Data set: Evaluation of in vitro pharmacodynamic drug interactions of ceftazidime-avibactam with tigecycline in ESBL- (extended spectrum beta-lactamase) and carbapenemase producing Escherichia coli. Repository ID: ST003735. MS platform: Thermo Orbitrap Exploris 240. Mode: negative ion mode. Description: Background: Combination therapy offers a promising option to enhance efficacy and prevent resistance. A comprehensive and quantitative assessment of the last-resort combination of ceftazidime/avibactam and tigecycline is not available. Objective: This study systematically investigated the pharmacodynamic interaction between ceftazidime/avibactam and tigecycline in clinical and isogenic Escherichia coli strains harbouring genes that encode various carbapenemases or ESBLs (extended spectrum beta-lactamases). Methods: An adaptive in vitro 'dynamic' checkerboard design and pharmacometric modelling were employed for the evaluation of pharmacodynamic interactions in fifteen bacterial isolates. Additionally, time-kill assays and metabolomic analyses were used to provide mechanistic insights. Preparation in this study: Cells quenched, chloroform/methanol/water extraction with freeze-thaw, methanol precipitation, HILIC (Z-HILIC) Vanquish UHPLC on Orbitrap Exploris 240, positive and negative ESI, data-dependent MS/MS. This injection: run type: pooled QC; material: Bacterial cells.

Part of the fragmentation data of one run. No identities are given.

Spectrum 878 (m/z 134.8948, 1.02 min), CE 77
# 10-100%
99.9260, 134.8949
# 0-10%
41.5591, 60.2653

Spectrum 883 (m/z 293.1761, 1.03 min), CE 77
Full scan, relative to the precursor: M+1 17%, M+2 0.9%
# 10-100%
220.1471, 221.1548, 236.1056
# 0-10%
71.0140, 192.1159

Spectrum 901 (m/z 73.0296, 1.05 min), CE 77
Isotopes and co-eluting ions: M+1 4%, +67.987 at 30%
# 10-100%
73.0297
# 0-10%
56.9990

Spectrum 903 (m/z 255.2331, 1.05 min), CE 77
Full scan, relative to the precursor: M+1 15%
# 10-100%
255.2331
# 0-10%
115.9143

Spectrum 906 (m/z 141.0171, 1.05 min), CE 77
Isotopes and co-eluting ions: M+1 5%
# 10-100%
59.0139

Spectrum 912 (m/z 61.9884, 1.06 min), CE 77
# 10-100%
61.9885
# 0-10%
45.9935

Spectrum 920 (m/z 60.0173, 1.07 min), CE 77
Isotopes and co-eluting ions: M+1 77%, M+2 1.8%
# 10-100%
60.0173

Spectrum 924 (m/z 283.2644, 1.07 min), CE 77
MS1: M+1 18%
# 10-100%
283.2645
# 0-10%
249.1358

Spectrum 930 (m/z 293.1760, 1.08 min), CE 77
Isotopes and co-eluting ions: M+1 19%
# 10-100%
220.1472, 221.1549, 236.1053
# 0-10%
71.0139, 96.9599, 192.1159

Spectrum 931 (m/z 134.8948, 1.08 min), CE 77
# 10-100%
99.9259, 134.8949
# 0-10%
57.9389, 96.0039

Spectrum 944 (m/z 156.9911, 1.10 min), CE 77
# 10-100%
59.0140, 59.9431

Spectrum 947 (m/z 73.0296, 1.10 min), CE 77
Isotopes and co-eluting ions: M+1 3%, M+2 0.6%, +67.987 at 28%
# 10-100%
73.0296

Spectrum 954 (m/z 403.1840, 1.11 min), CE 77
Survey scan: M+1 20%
# 10-100%
53.5979, 61.9885, 124.7564, 156.5255, 340.1898

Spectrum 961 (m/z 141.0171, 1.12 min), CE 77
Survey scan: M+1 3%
# 10-100%
59.0139

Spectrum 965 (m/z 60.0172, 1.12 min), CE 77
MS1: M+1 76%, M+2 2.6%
# 10-100%
60.0173

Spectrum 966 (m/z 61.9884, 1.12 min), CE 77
# 10-100%
61.9885
# 0-10%
45.9935

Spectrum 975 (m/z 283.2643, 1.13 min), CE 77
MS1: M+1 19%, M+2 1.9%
# 10-100%
283.2642
# 0-10%
79.9644

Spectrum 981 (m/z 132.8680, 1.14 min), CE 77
# 10-100%
132.8682
# 0-10%
78.7224, 89.3895

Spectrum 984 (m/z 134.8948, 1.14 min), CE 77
# 10-100%
99.9259, 134.8949
# 0-10%
107.8989, 132.8538

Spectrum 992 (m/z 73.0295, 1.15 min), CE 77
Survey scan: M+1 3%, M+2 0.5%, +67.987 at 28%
# 10-100%
73.0296
# 0-10%
63.8898

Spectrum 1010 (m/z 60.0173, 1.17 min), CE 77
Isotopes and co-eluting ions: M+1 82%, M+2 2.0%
# 10-100%
60.0173

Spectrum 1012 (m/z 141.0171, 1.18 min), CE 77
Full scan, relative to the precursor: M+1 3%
# 10-100%
59.0139

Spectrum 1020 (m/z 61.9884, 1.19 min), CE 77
# 10-100%
61.9885
# 0-10%
45.9935

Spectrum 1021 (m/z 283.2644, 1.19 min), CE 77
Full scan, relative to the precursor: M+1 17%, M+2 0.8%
# 10-100%
283.2645
# 0-10%
141.8510

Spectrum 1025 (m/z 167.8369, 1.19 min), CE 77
# 10-100%
132.8680, 167.8373
# 0-10%
70.9127, 144.1074

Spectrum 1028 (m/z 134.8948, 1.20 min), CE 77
# 10-100%
134.8949
# 0-10%
69.9417, 99.9259

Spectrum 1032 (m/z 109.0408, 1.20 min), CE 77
# 10-100%
67.0304, 76.9706, 89.8853, 109.0409

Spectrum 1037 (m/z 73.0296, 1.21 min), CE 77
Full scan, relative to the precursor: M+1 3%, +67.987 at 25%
# 10-100%
73.0296
# 0-10%
51.9278

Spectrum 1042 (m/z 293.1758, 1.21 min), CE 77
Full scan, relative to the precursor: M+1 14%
# 10-100%
96.9601, 192.1169, 193.1598, 220.1472, 221.1547, 236.1045, 293.1769
# 0-10%
79.9575, 108.0425, 169.9199

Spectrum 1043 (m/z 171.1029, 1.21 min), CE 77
# 10-100%
40.7597, 171.1032

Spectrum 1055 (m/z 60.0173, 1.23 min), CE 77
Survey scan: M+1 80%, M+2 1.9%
# 10-100%
60.0173

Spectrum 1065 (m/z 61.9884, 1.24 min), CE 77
# 10-100%
61.9885
# 0-10%
45.9935

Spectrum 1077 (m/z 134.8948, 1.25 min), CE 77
# 10-100%
99.9263, 134.8949
# 0-10%
78.9014

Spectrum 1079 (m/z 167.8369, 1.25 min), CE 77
# 10-100%
51.1577, 62.5332, 96.7132, 96.7214, 96.8753, 100.3755, 101.1510, 128.2350, 132.8683, 167.8369
# 0-10%
109.2253

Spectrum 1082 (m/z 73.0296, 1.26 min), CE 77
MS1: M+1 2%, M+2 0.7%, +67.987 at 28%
# 10-100%
73.0296
# 0-10%
72.9932

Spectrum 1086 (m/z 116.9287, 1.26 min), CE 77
# 10-100%
99.9260, 116.9288

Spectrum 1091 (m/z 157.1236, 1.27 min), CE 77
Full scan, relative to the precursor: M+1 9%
# 10-100%
157.1236
# 0-10%
59.0139

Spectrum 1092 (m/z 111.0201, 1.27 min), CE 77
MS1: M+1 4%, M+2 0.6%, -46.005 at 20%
# 10-100%
41.9986, 111.0202

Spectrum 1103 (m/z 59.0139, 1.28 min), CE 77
# 10-100%
53.9463, 59.0139

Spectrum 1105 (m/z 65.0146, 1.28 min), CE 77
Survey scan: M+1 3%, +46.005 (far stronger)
# 10-100%
65.0146
# 0-10%
64.0068
